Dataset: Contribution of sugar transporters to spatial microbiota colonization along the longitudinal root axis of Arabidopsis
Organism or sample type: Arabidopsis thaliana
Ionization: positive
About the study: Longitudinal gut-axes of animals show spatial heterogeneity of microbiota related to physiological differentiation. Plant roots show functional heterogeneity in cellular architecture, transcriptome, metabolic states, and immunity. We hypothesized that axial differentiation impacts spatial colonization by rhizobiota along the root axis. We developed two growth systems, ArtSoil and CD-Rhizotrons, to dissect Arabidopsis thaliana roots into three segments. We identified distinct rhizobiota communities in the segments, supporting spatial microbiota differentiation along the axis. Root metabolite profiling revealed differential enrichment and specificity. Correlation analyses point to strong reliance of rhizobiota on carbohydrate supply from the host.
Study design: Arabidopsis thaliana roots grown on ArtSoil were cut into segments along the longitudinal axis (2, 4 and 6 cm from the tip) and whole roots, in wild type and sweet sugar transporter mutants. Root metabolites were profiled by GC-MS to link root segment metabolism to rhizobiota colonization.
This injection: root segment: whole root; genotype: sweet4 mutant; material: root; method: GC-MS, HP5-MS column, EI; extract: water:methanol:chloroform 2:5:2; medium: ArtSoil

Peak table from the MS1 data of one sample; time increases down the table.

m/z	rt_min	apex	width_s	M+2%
169.0	18.95	3.0e3	2	-
361.2	18.96	1.7e4	2	17
166.0	18.96	3.3e3	2	-
115.0	19.01	4.2e3	4	-
130.1	19.01	8.1e3	3	-
289.1	19.01	5.1e3	2	-
407.2	19.01	4.7e3	2	17
215.0	19.01	4.4e3	2	-
143.0	19.01	4.3e3	4	-
259.1	19.01	3.7e3	2	-
117.1	19.04	1.6e4	4	-
191.1	19.04	1.2e4	3	-
157.0	19.04	6.8e3	3	-
245.1	19.04	5.8e3	2	-
155.0	19.04	3.9e3	3	-
232.0	19.04	3.3e3	3	-
273.1	19.04	1.8e4	2	11
363.2	19.04	1.7e4	2	16
319.1	19.04	8.9e3	2	16
231.1	19.04	5.9e3	3	-
257.1	19.04	5.4e3	2	-
189.0	19.04	5.0e3	4	-
183.1	19.04	4.9e3	2	-
229.1	19.04	4.0e3	3	-
159.0	19.04	2.7e3	2	-
383.4	19.04	8.8e3	1	12
247.1	19.04	3.4e3	2	-
116.0	19.06	3.3e3	3	-
172.1	19.10	2.2e4	2	7
129.0	19.10	1.3e4	2	-
169.1	19.10	1.1e4	2	-
218.1	19.10	9.5e3	4	-
200.1	19.10	8.2e3	2	-
100.0	19.10	4.8e3	2	-
331.1	19.10	4.7e3	2	-
82.0	19.10	3.2e3	2	-
305.1	19.10	3.2e3	2	-
244.1	19.10	2.9e3	2	-
110.0	19.10	2.7e3	2	-
103.0	19.11	1.3e4	3	-
271.1	19.11	1.0e4	2	-
243.1	19.11	9.9e3	2	-
289.1	19.11	7.2e3	2	-
319.2	19.11	6.1e3	2	-
219.1	19.11	5.4e3	3	-
84.1	19.11	4.6e3	2	-
156.0	19.11	3.7e3	2	-
229.0	19.11	3.6e3	2	-
230.1	19.11	2.7e3	2	-
192.0	19.12	2.7e3	3	-
267.0	19.13	1.9e4	2	19
205.0	19.13	1.1e4	3	-
265.0	19.13	9.9e3	2	-
399.0	19.13	7.2e3	2	-
475.0	19.13	4.9e3	2	-
206.1	19.13	4.7e3	3	-
400.0	19.13	3.4e3	2	-
384.9	19.13	2.8e3	2	-
87.0	19.13	2.7e3	3	-
369.1	19.13	1.9e4	2	25
415.0	19.13	1.9e4	2	-
401.0	19.13	1.8e4	2	26
505.1	19.13	1.6e4	2	16
327.0	19.13	1.4e4	2	22
325.0	19.13	1.0e4	2	-
279.1	19.13	7.9e3	2	-
339.0	19.13	6.6e3	2	-
417.0	19.13	6.0e3	2	16
145.0	19.13	5.6e3	2	-
489.1	19.13	5.6e3	2	-
577.2	19.13	4.9e3	2	-
193.0	19.13	4.4e3	2	-
433.1	19.13	4.1e3	2	-
413.1	19.13	3.8e3	2	-
490.1	19.13	3.1e3	1	-
280.1	19.13	2.7e3	2	-
461.0	19.13	5.5e3	2	-
459.0	19.13	3.8e3	2	-
535.0	19.13	3.2e3	2	-
578.2	19.13	3.0e3	2	-
249.0	19.13	2.8e3	2	-
163.0	19.13	2.8e3	2	-
204.1	19.26	1.5e4	5	-
205.0	19.26	5.0e3	4	-
175.0	19.26	3.2e3	2	-
305.1	19.26	2.7e3	2	-
361.2	19.28	7.6e3	2	28
271.1	19.28	2.8e3	3	-
183.0	19.28	3.3e3	2	-
331.1	19.28	2.9e3	3	-
219.1	19.29	3.9e3	4	-
91.1	19.32	5.1e3	2	-
206.1	19.32	3.3e3	2	-
371.3	19.33	1.2e4	1	9
203.0	19.33	3.0e3	2	-
417.2	19.41	2.9e3	2	24
361.2	19.46	9.3e3	2	18
267.0	19.46	3.7e3	2	-
169.0	19.46	2.9e3	2	-
295.0	19.51	3.0e3	2	-
221.1	19.51	6.5e3	2	19
157.1	19.51	5.0e3	2	-
68.1	19.51	4.8e3	2	-
214.1	19.51	4.5e3	1	-
158.0	19.51	4.3e3	2	-
70.1	19.51	4.2e3	2	-
102.0	19.51	3.7e3	2	-
156.0	19.51	3.0e3	2	-
82.0	19.51	2.8e3	2	-
114.1	19.51	2.8e3	2	-
246.1	19.52	2.8e4	2	14
232.1	19.52	2.2e4	2	11
345.2	19.52	1.3e4	2	17
191.1	19.52	1.2e4	2	-
129.0	19.52	9.1e3	6	-
128.1	19.52	8.8e3	2	-
260.1	19.52	7.7e3	2	18
355.1	19.52	7.4e3	2	20
142.1	19.52	7.0e3	1	-
273.1	19.52	7.0e3	2	-
258.1	19.52	5.2e3	2	-
445.2	19.52	4.7e3	1	-
245.1	19.52	4.6e3	2	-
212.1	19.52	4.5e3	1	-
283.1	19.52	4.4e3	2	-
100.0	19.52	4.1e3	2	-
374.2	19.52	4.1e3	2	-
116.0	19.52	3.9e3	2	-
375.2	19.52	3.8e3	1	-
241.1	19.52	3.7e3	2	-
464.2	19.52	3.3e3	1	24
200.0	19.52	2.9e3	2	-
216.1	19.52	2.9e3	2	-
259.1	19.52	2.9e3	2	-
373.2	19.52	8.6e3	2	-
182.0	19.52	3.3e3	2	-
316.1	19.53	3.8e3	2	-
117.0	19.55	1.7e4	3	-
274.1	19.55	4.8e3	2	-
143.0	19.55	3.7e3	3	-
219.1	19.56	1.7e4	2	-
535.3	19.56	5.7e3	2	24
333.1	19.56	5.0e3	2	21
285.0	19.56	4.9e3	2	-
392.2	19.56	3.6e3	2	21
244.1	19.56	3.2e3	2	-
173.0	19.56	3.0e3	2	-
397.3	19.58	8.8e3	2	10
132.1	19.58	6.9e3	2	-
145.0	19.58	4.9e3	2	-
204.1	19.67	1.6e4	2	-
227.1	19.76	3.4e3	2	-
129.0	19.76	1.0e4	6	-
67.0	19.95	4.2e3	3	-
114.0	19.95	4.7e3	2	-
177.1	19.96	1.9e4	2	19
201.1	19.96	1.5e4	2	-
116.0	19.96	1.4e4	2	-
109.0	19.96	1.4e4	2	-
115.0	19.96	1.4e4	2	-
318.2	19.96	1.3e4	2	-
139.0	19.96	9.8e3	2	-
87.0	19.96	7.0e3	2	-
167.0	19.96	6.9e3	2	-
111.0	19.96	6.7e3	2	-
83.0	19.96	6.3e3	2	-
235.0	19.96	5.4e3	2	-
154.0	19.96	5.3e3	2	-
97.0	19.96	4.6e3	3	-
182.0	19.96	4.4e3	2	-
393.1	19.96	3.8e3	2	-
140.0	19.96	3.5e3	2	-
213.0	19.96	3.4e3	2	-
183.0	19.96	2.4e4	2	-
101.0	19.96	2.4e4	2	-
69.0	19.96	2.4e4	3	-
227.1	19.96	2.3e4	2	-
145.0	19.96	2.2e4	2	-
307.1	19.96	2.1e4	2	15
142.1	19.96	2.1e4	2	-
292.1	19.96	2.1e4	2	-
199.1	19.96	1.9e4	2	-
163.1	19.96	1.9e4	2	15
265.0	19.96	1.9e4	2	-
175.0	19.96	1.7e4	2	-
173.0	19.96	1.7e4	2	-
113.0	19.96	1.7e4	2	-
102.1	19.96	1.6e4	2	-
141.1	19.96	1.6e4	2	-
81.0	19.96	1.6e4	2	-
255.1	19.96	1.5e4	2	-
303.1	19.96	1.5e4	2	-
89.0	19.96	1.4e4	2	-
156.0	19.96	1.3e4	2	-
242.1	19.96	1.3e4	2	-
153.0	19.96	1.2e4	2	-
304.1	19.96	1.1e4	2	-
161.1	19.96	1.1e4	2	-
181.0	19.96	1.0e4	2	-
234.1	19.96	1.0e4	2	-
202.1	19.96	1.0e4	2	-
187.1	19.96	9.5e3	2	-
277.1	19.96	8.5e3	2	-
151.0	19.96	8.5e3	2	-
275.1	19.96	8.4e3	2	-
185.0	19.96	8.1e3	2	-
374.1	19.96	7.9e3	2	-
228.1	19.96	7.9e3	2	-
85.0	19.96	7.1e3	2	-
256.1	19.96	6.9e3	2	-
377.2	19.96	6.8e3	2	-
280.1	19.96	6.3e3	2	-
481.2	19.96	4.2e3	2	27
174.0	19.96	4.2e3	2	-
285.1	19.96	4.1e3	2	-
375.2	19.96	3.7e3	2	-
378.1	19.96	3.5e3	2	-
353.1	19.96	3.5e3	2	-
466.2	19.96	3.4e3	2	-
162.1	19.96	2.9e3	2	-
267.0	19.96	2.4e4	2	26
317.1	19.96	2.2e4	2	-
401.0	19.96	2.0e4	2	-
327.0	19.96	1.7e4	2	29
279.1	19.96	1.6e4	2	-
505.2	19.96	1.3e4	2	20
289.1	19.96	1.3e4	2	-
325.0	19.96	1.3e4	2	-
463.2	19.96	1.1e4	2	-
359.1	19.96	1.1e4	2	-
464.3	19.96	1.1e4	2	-
399.0	19.96	9.2e3	2	-
373.1	19.96	9.2e3	2	-
339.0	19.96	9.0e3	2	-
335.1	19.96	8.8e3	2	27
99.0	19.96	7.5e3	2	-
467.2	19.96	6.7e3	2	28
475.1	19.96	6.2e3	2	-
290.1	19.96	5.6e3	2	-
278.1	19.96	5.1e3	2	-
310.1	19.96	5.1e3	2	-
239.0	19.96	4.7e3	2	-
459.0	19.96	4.5e3	2	-
88.0	19.96	4.5e3	2	-
577.2	19.96	4.3e3	2	-
379.1	19.96	4.2e3	2	-
61.0	19.96	3.7e3	3	-
287.1	19.96	3.4e3	3	-
490.1	19.96	3.4e3	2	-
476.0	19.96	3.4e3	2	-
310.9	19.96	3.4e3	1	-
381.1	19.96	3.2e3	2	-
125.0	19.96	3.2e3	3	-
421.2	19.96	3.0e3	2	-
288.1	19.96	2.9e3	2	-
225.0	19.96	2.8e3	2	-
449.3	19.96	2.7e3	2	-
195.0	19.96	2.7e3	2	-
415.1	19.97	2.1e4	2	-
263.1	19.97	9.8e3	3	-
461.0	19.97	6.5e3	2	-
417.0	19.97	6.4e3	2	25
489.1	19.97	6.2e3	2	-
403.0	19.97	6.1e3	2	-
413.1	19.97	5.0e3	2	-
535.0	19.97	4.1e3	2	-
384.9	19.97	3.6e3	2	-
405.1	19.97	3.3e3	2	-
491.1	19.97	3.0e3	2	18
473.0	19.97	2.9e3	2	-
251.0	19.97	2.8e3	2	-
578.2	19.97	2.9e3	2	-
197.1	19.98	2.4e4	2	-
284.1	20.01	1.1e4	2	-
239.2	20.02	2.1e4	1	-
201.1	20.02	9.4e3	2	-
313.2	20.02	7.1e3	2	-
329.2	20.02	6.1e3	2	-
213.1	20.02	4.4e3	2	-
95.0	20.02	3.4e3	2	-
98.0	20.02	3.3e3	2	-
417.2	20.02	6.6e3	2	22
145.0	20.10	5.2e3	2	-
113.0	20.10	3.7e3	3	-
246.1	20.10	3.0e3	2	-
82.0	20.10	2.9e3	2	-
313.2	20.10	9.7e3	2	-
329.2	20.10	7.7e3	2	-
213.1	20.10	5.5e3	2	-
159.0	20.10	5.0e3	2	-
143.0	20.10	4.9e3	3	-
95.0	20.10	4.8e3	2	-
231.1	20.10	4.0e3	2	-
70.0	20.10	4.0e3	2	-
139.1	20.10	3.8e3	2	-
84.0	20.10	3.7e3	2	-
157.0	20.10	3.6e3	3	-
229.1	20.10	3.4e3	3	-
172.0	20.10	2.7e3	2	-
239.2	20.11	2.4e4	2	-
201.1	20.11	1.3e4	2	-
111.1	20.11	8.4e3	2	-
71.1	20.11	6.0e3	3	-
85.1	20.11	5.5e3	3	-
247.1	20.11	4.7e3	2	-
112.1	20.11	4.0e3	2	-
91.1	20.11	3.5e3	2	-
81.0	20.11	3.5e3	3	-
109.0	20.11	3.0e3	3	-
297.2	20.11	2.9e3	2	-
83.1	20.11	6.7e3	2	-
185.1	20.11	6.5e3	2	15
97.1	20.11	5.5e3	2	-
132.0	20.11	5.4e3	2	-
98.0	20.11	4.5e3	2	-
156.0	20.11	3.8e3	2	-
171.0	20.11	3.4e3	2	-
173.1	20.11	3.3e3	2	-
99.1	20.11	3.2e3	2	-
469.4	20.11	2.9e3	2	-
204.1	20.11	1.6e4	4	-
197.0	20.15	3.7e3	2	-
314.1	20.16	3.5e3	2	-
242.0	20.16	2.7e3	2	-
221.0	20.33	4.6e3	2	25
356.1	20.44	4.4e3	2	-
399.3	20.46	4.2e3	1	14
361.2	20.52	8.3e3	2	-
242.1	20.52	6.6e3	2	-
314.1	20.52	5.6e3	2	-
218.1	20.53	1.1e4	3	-
373.0	20.53	6.2e3	2	-
179.0	20.53	4.3e3	2	-
156.0	20.53	3.8e3	2	-
467.1	20.53	3.4e3	2	-
451.1	20.54	1.1e4	2	24
389.0	20.54	6.3e3	2	-
157.0	20.54	3.6e3	3	-
529.1	20.54	3.5e3	2	-
390.0	20.54	3.3e3	2	-
466.1	20.54	2.9e3	2	-
355.1	20.54	6.4e3	2	23
259.1	20.54	5.6e3	2	16
348.1	20.54	9.3e3	2	17
112.1	20.57	1.3e4	2	-
71.1	20.57	1.2e4	2	-
70.1	20.57	1.1e4	2	-
83.1	20.57	6.9e3	2	-
84.1	20.57	5.2e3	2	-
139.1	20.57	3.9e3	2	-
113.1	20.58	7.9e3	2	-
98.1	20.58	5.0e3	2	-
297.2	20.58	4.6e3	2	-
97.0	20.58	4.4e3	2	-
203.1	20.58	4.0e3	2	-
166.0	20.58	3.1e3	2	-
125.1	20.58	2.8e3	2	-
158.1	20.58	2.7e3	2	-
143.1	20.58	5.5e3	2	-
191.1	20.58	1.6e4	2	-
169.1	20.58	5.4e3	2	-
271.1	20.58	4.6e3	2	-
116.0	20.58	3.0e3	3	-
243.1	20.58	4.4e3	2	-
169.0	20.66	8.2e3	2	26
189.0	20.66	4.4e3	2	-
143.0	20.66	3.9e3	2	-
236.1	20.66	3.2e3	2	-
231.0	20.66	3.0e3	2	-
243.1	20.67	6.4e3	2	-
319.1	20.67	4.7e3	2	27
245.1	20.67	4.6e3	2	-
451.2	20.67	4.0e3	2	28
305.1	20.67	3.5e3	2	-
271.1	20.67	7.2e3	2	-
494.3	20.67	6.1e3	2	26
219.1	20.67	5.8e3	2	-
333.1	20.67	4.4e3	2	-
160.0	20.67	3.3e3	2	-
201.1	20.71	3.9e3	2	-
361.2	20.72	2.0e4	2	22
117.0	20.72	1.8e4	2	-
129.0	20.72	1.3e4	2	-
132.0	20.72	9.8e3	2	-
145.1	20.72	9.2e3	3	-
440.4	20.72	4.0e3	1	14
160.0	20.72	3.7e3	2	-
271.0	20.72	3.1e3	2	-
318.1	20.72	2.9e3	18	-
425.4	20.72	1.3e4	1	13
359.1	20.74	5.6e3	2	-
267.0	20.74	2.7e4	2	20
415.1	20.74	2.4e4	2	-
327.0	20.74	1.8e4	2	24
265.0	20.74	1.4e4	2	-
325.0	20.74	1.3e4	2	-
205.1	20.74	1.3e4	3	-
279.1	20.74	1.2e4	2	-
399.0	20.74	1.1e4	2	-
339.0	20.74	9.7e3	2	-
